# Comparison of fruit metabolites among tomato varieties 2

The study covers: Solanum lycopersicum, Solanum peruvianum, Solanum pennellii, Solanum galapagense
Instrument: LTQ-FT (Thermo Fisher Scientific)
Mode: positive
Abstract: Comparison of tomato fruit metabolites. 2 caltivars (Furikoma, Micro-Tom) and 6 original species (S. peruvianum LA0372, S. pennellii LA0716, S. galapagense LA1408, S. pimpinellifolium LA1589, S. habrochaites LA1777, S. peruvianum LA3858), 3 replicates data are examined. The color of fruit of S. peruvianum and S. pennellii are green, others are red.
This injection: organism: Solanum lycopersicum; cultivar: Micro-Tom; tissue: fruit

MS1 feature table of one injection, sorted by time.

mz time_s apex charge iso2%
1139.617 2665 8.6e3 - -
1118.686 2665 7.4e3 - -
786.589 2665 7.1e3 - -
236.178 2665 5.8e3 - -
779.572 2667 3.5e4 - -
381.037 2667 2.7e4 - -
810.939 2667 7.5e3 - -
378.039 2669 5.2e4 - -
959.654 2669 1.7e4 - -
470.358 2669 1.3e4 - -
810.887 2669 1.1e4 - -
1101.662 2669 1.1e4 - -
617.516 2671 4.7e4 - -
780.573 2675 2.0e4 - -
760.561 2675 8.0e3 - -
941.625 2677 3.1e4 1 -
958.651 2677 2.6e4 - -
1253.538 2677 9.3e3 - -
718.525 2677 7.9e3 - -
782.538 2677 5.4e3 - -
618.519 2678 1.8e4 - -
609.240 2680 9.2e3 - -
1366.848 2680 8.4e3 - -
380.042 2680 5.8e3 - -
522.357 2684 4.2e4 1 -
540.604 2684 1.7e4 - -
522.347 2684 9.1e3 - -
810.451 2684 8.3e3 - -
380.042 2684 7.3e3 - -
309.998 2686 2.8e4 - -
266.233 2686 1.9e4 - -
810.561 2686 1.6e4 - -
782.554 2686 9.3e3 - -
610.262 2686 6.3e3 - -
541.283 2689 3.0e4 - -
1495.784 2689 1.4e4 - -
236.186 2689 7.8e3 - -
1140.617 2689 5.2e3 - -
1132.744 2691 1.1e4 - -
236.178 2691 7.8e3 - -
766.538 2693 1.9e4 - -
308.001 2695 2.2e4 - -
844.539 2695 8.2e3 - -
758.510 2695 6.3e3 - -
382.030 2697 1.5e4 - -
860.535 2697 1.0e4 - -
381.032 2699 5.0e3 - -
624.391 2700 1.4e4 - -
780.559 2700 1.2e4 - -
722.510 2708 3.2e4 1 -
810.383 2711 1.0e4 2 -
308.001 2713 2.3e4 - -
1120.735 2713 1.1e4 - -
609.312 2713 8.6e3 - -
236.178 2713 6.8e3 - -
810.455 2713 5.2e3 - -
279.160 2715 2.9e4 - -
759.558 2715 2.8e4 - -
818.416 2715 1.3e4 - -
380.042 2715 8.6e3 - -
381.032 2715 5.6e3 - -
607.267 2717 1.8e4 - -
678.481 2718 5.8e4 1 -
345.283 2718 9.6e3 - -
266.233 2720 1.8e4 - -
718.527 2720 9.2e3 - -
716.503 2720 8.8e3 - -
678.464 2720 7.9e3 - -
376.050 2720 7.8e3 - -
1123.611 2720 5.1e3 - -
249.206 2722 1.8e4 - -
1124.646 2722 1.0e4 - -
378.020 2722 7.9e3 - -
786.589 2722 7.4e3 - -
540.622 2724 8.0e3 - -
1139.617 2726 9.2e3 - -
540.604 2727 1.6e4 - -
810.437 2727 1.0e4 - -
634.455 2729 7.6e4 1 -
541.284 2729 2.9e4 - -
266.233 2729 1.8e4 - -
759.592 2729 1.6e4 1 -
732.556 2729 1.3e4 - -
818.917 2729 1.3e4 - -
541.617 2729 9.4e3 - -
378.039 2731 4.6e4 - -
235.186 2731 8.4e3 - -
377.046 2731 6.9e3 - -
249.206 2732 1.8e4 - -
634.441 2732 1.2e4 - -
1253.543 2732 9.7e3 - -
760.561 2732 7.2e3 - -
345.283 2737 1.1e4 - -
757.542 2737 1.1e4 - -
376.050 2739 5.8e3 - -
235.176 2741 8.7e3 - -
759.605 2741 8.4e3 - -
1124.646 2741 5.8e3 - -
810.449 2741 5.6e3 - -
590.417 2742 1.8e4 - -
590.440 2742 7.4e3 - -
310.311 2746 1.2e4 - -
609.313 2746 7.0e3 - -
378.020 2747 6.3e3 - -
611.277 2747 5.5e3 - -
546.412 2749 1.0e4 - -
546.392 2754 3.0e4 1 -
529.375 2754 1.7e4 - -
567.332 2754 1.7e4 - -
560.418 2754 1.1e4 - -
541.616 2754 1.0e4 - -
414.323 2754 9.4e3 - -
758.601 2757 1.5e4 1 -
758.555 2759 6.2e4 - -
378.040 2759 4.5e4 - -
758.588 2759 3.6e4 - -
741.530 2759 2.2e4 - -
1366.848 2759 1.7e4 1 -
651.446 2759 1.6e4 - -
338.343 2759 1.6e4 - -
380.038 2759 1.4e4 - -
591.500 2759 1.3e4 - -
540.605 2759 1.3e4 - -
236.187 2759 8.9e3 - -
1123.643 2760 1.2e4 - -
1139.616 2760 1.1e4 - -
377.046 2760 9.9e3 - -
470.359 2760 8.2e3 - -
1118.685 2760 8.0e3 - -
485.350 2762 1.3e4 - -
758.618 2762 6.2e3 - -
516.391 2763 2.7e4 - -
753.556 2763 8.7e3 - -
523.305 2765 2.6e4 - -
502.367 2765 2.3e4 - -
507.331 2765 2.1e4 - -
791.482 2767 1.3e4 - -
609.241 2767 6.5e3 - -
472.366 2768 3.3e4 - -
236.177 2768 6.2e3 - -
441.323 2770 2.3e4 - -
479.279 2771 2.1e4 - -
761.583 2771 9.3e3 - -
609.315 2771 7.2e3 - -
463.305 2773 2.6e4 - -
378.040 2774 4.5e4 - -
541.284 2774 3.0e4 - -
309.999 2774 2.7e4 - -
435.250 2774 1.6e4 - -
502.383 2774 9.6e3 - -
650.443 2776 5.3e4 1 -
718.531 2776 3.4e4 - -
419.278 2776 2.8e4 - -
458.342 2776 2.4e4 - -
266.233 2776 1.6e4 - -
473.368 2776 1.4e4 - -
442.355 2776 1.4e4 - -
486.381 2776 1.3e4 - -
697.486 2776 9.8e3 - -
311.995 2776 8.2e3 - -
459.333 2776 7.5e3 - -
428.339 2777 3.6e4 1 -
759.559 2777 2.4e4 - -
435.253 2777 2.4e4 - -
397.296 2777 2.1e4 - -
414.317 2777 1.7e4 - -
442.326 2777 7.6e3 - -
308.001 2782 2.3e4 - -
811.918 2782 1.6e4 - -
784.570 2782 6.8e3 - -
378.020 2782 6.7e3 - -
370.296 2784 2.7e4 - -
650.427 2784 8.1e3 - -
759.607 2784 7.5e3 - -
379.044 2785 7.1e3 - -
716.566 2785 6.7e3 - -
610.261 2785 6.4e3 - -
717.556 2787 6.1e3 - -
609.293 2789 3.6e4 - -
382.030 2789 2.1e4 - -
717.513 2796 2.8e4 - -
756.540 2798 1.9e4 1 -
702.475 2798 1.1e4 - -
309.999 2800 2.2e4 - -
1103.713 2800 1.3e4 - -
540.604 2800 1.1e4 - -
377.047 2800 7.0e3 - -
1124.648 2800 6.3e3 - -
607.255 2801 7.9e3 - -
761.584 2803 1.2e4 - -
610.262 2803 8.1e3 - -
787.611 2803 8.0e3 - -
716.467 2803 6.4e3 - -
237.188 2806 7.3e3 - -
740.507 2807 2.7e4 - -
784.567 2809 8.4e3 - -
609.312 2809 7.8e3 - -
345.283 2809 7.3e3 - -
378.020 2809 6.8e3 - -
239.212 2812 7.4e3 - -
378.040 2814 4.3e4 - -
327.272 2815 8.0e3 - -
716.509 2817 7.6e4 - -
741.512 2817 1.4e4 - -
1120.733 2817 1.2e4 - -
718.517 2817 8.3e3 - -
540.958 2817 8.0e3 - -
757.543 2817 6.9e3 - -
744.557 2817 6.5e3 - -
1118.690 2817 6.4e3 - -
757.563 2818 6.0e4 - -
308.001 2818 2.6e4 - -
717.544 2818 1.5e4 - -
732.558 2818 1.1e4 - -
756.578 2818 5.7e3 - -
381.037 2820 2.9e4 - -
818.417 2820 9.4e3 - -
1139.618 2820 8.9e3 - -
756.521 2820 6.9e3 - -
403.234 2821 2.1e4 - -
249.207 2821 1.6e4 - -
759.594 2823 1.1e4 - -
716.551 2824 1.7e4 1 -
1367.873 2826 9.0e3 - -
754.543 2826 8.8e3 - -
380.038 2827 1.6e4 - -
810.535 2827 1.0e4 - -
611.278 2827 6.8e3 - -
309.999 2829 2.7e4 - -
266.233 2829 1.9e4 - -
377.048 2829 6.4e3 - -
540.940 2832 8.3e3 - -
609.293 2834 3.9e4 - -
716.540 2834 3.5e4 - -
482.326 2834 1.3e4 - -
1070.860 2835 9.1e3 - -
1367.857 2838 1.8e4 - -
1123.642 2838 1.3e4 - -
1101.661 2838 1.0e4 - -
756.520 2838 5.2e3 - -
718.534 2844 5.0e4 - -
717.513 2844 2.8e4 - -
1119.737 2844 2.4e4 - -
717.555 2844 1.1e4 - -
811.403 2844 1.0e4 - -
1124.648 2844 7.7e3 - -
380.040 2844 5.8e3 - -
266.233 2846 1.5e4 - -
741.497 2846 7.4e3 - -
376.023 2847 6.2e3 - -
742.536 2852 5.1e4 - -
379.035 2852 1.2e4 - -
740.508 2853 5.5e4 1 -
380.028 2853 3.0e4 - -
740.553 2853 1.5e4 - -
782.574 2856 1.2e4 - -
308.001 2858 2.3e4 - -
732.557 2858 1.2e4 - -
1456.050 2860 1.1e4 - -
609.260 2863 1.7e4 - -
379.035 2863 1.4e4 - -
740.508 2864 5.7e4 - -
897.635 2864 1.4e4 - -
718.515 2864 7.9e3 - -
378.020 2866 6.3e3 - -
716.567 2866 5.3e3 - -
379.045 2867 9.4e3 - -
740.568 2867 5.7e3 - -
756.517 2870 6.2e3 - -
811.402 2872 7.4e3 - -
610.306 2872 7.2e3 - -
309.999 2873 2.1e4 - -
380.029 2875 2.8e4 - -
717.501 2875 1.3e4 - -
759.547 2875 1.2e4 - -
1139.616 2875 6.4e3 - -
785.597 2878 1.1e4 - -
470.359 2878 8.4e3 - -
1271.739 2881 1.8e4 - -
610.263 2881 9.6e3 - -
782.576 2881 8.2e3 - -
695.467 2883 7.3e3 - -
740.464 2884 6.0e3 - -
811.403 2888 7.6e3 - -
716.567 2888 5.6e3 - -
540.939 2889 1.0e4 - -
786.610 2892 9.0e3 - -
1139.616 2892 6.9e3 - -
785.595 2895 1.2e4 - -
1142.668 2895 8.5e3 - -
376.050 2895 8.5e3 - -
609.239 2895 5.9e3 - -
611.278 2895 5.5e3 - -
381.037 2897 2.2e4 - -
823.527 2897 1.5e4 - -
840.554 2897 1.3e4 - -
380.038 2897 9.7e3 - -
759.593 2897 6.4e3 - -
378.040 2899 4.8e4 - -
732.557 2899 1.1e4 - -
468.391 2899 9.0e3 - -
680.484 2899 8.3e3 - -
610.302 2900 7.9e3 - -
308.001 2902 2.5e4 - -
1367.856 2902 1.3e4 - -
236.178 2903 5.0e3 - -
377.046 2905 8.3e3 - -
1070.862 2905 7.5e3 - -
424.365 2907 1.1e4 - -
726.364 2908 9.7e3 - -
608.271 2908 6.1e3 - -
469.348 2908 5.9e3 - -
380.043 2910 7.4e3 - -
610.303 2910 6.1e3 - -
689.498 2913 1.0e4 - -
1118.688 2913 7.9e3 - -
810.438 2913 7.0e3 - -
376.023 2915 5.8e3 - -
609.313 2917 7.9e3 - -
470.359 2918 1.1e4 - -
785.594 2918 8.1e3 - -
818.920 2918 8.0e3 - -
540.598 2918 5.0e3 - -
309.999 2920 2.1e4 - -
1140.615 2920 6.1e3 - -
688.473 2920 4.4e3 - -
610.263 2922 8.1e3 - -
716.541 2925 1.7e4 - -
380.028 2928 2.5e4 - -
897.633 2928 1.3e4 - -
380.042 2928 8.2e3 - -
377.048 2928 7.7e3 - -
1139.619 2928 7.7e3 - -
308.001 2930 2.3e4 - -
740.496 2930 9.8e3 - -
782.571 2930 8.9e3 - -
1272.738 2931 1.3e4 - -
818.918 2933 6.3e3 - -
746.567 2935 1.0e4 - -
759.593 2937 8.2e3 - -
526.433 2937 7.1e3 - -
381.036 2938 2.6e4 - -
688.496 2938 2.4e4 - -
553.598 2938 7.8e3 - -
757.542 2938 7.6e3 - -
810.940 2938 7.0e3 - -
732.557 2943 1.2e4 - -
756.578 2943 6.9e3 - -
235.125 2943 3.6e3 - -
754.545 2947 1.4e4 - -
380.028 2948 2.8e4 - -
810.437 2948 1.0e4 - -
553.264 2948 1.0e4 - -
1103.712 2948 8.7e3 - -
382.039 2950 3.6e3 - -
818.920 2952 8.9e3 - -
702.541 2954 1.2e4 - -
758.588 2955 2.1e4 - -
1125.651 2955 5.5e3 - -
376.107 2955 3.9e3 - -
1495.775 2957 1.2e4 - -
738.483 2957 1.1e4 - -
818.417 2960 1.2e4 - -
658.512 2962 1.9e4 - -
756.540 2962 1.5e4 - -
811.402 2962 1.0e4 - -
610.305 2962 7.3e3 - -
309.998 2964 2.3e4 - -
610.213 2965 6.8e3 - -
526.423 2965 6.5e3 - -
378.039 2969 4.7e4 - -
607.267 2969 2.4e4 - -
760.560 2969 7.1e3 - -
793.550 2971 7.6e3 - -
1123.721 2971 7.3e3 - -
738.493 2972 1.8e4 - -
470.358 2972 1.2e4 - -
609.241 2972 9.3e3 - -
540.604 2974 1.4e4 - -
541.619 2974 8.9e3 - -
1132.748 2974 8.5e3 - -
379.035 2976 1.4e4 - -
540.623 2976 6.4e3 - -
309.998 2978 1.7e4 - -
614.486 2978 1.6e4 - -
376.050 2978 7.4e3 - -
336.327 2979 1.9e4 - -
235.199 2981 4.3e3 - -
266.233 2983 2.0e4 - -
1101.662 2983 1.0e4 - -
438.381 2987 1.6e4 - -
541.274 2987 8.7e3 - -
1123.721 2987 7.5e3 - -
249.206 2988 1.3e4 - -
308.001 2992 3.1e4 - -
570.459 2992 2.4e4 - -
716.509 2992 1.7e4 - -
810.438 2992 1.3e4 - -
1139.618 2994 7.9e3 - -
790.563 2995 4.0e4 - -
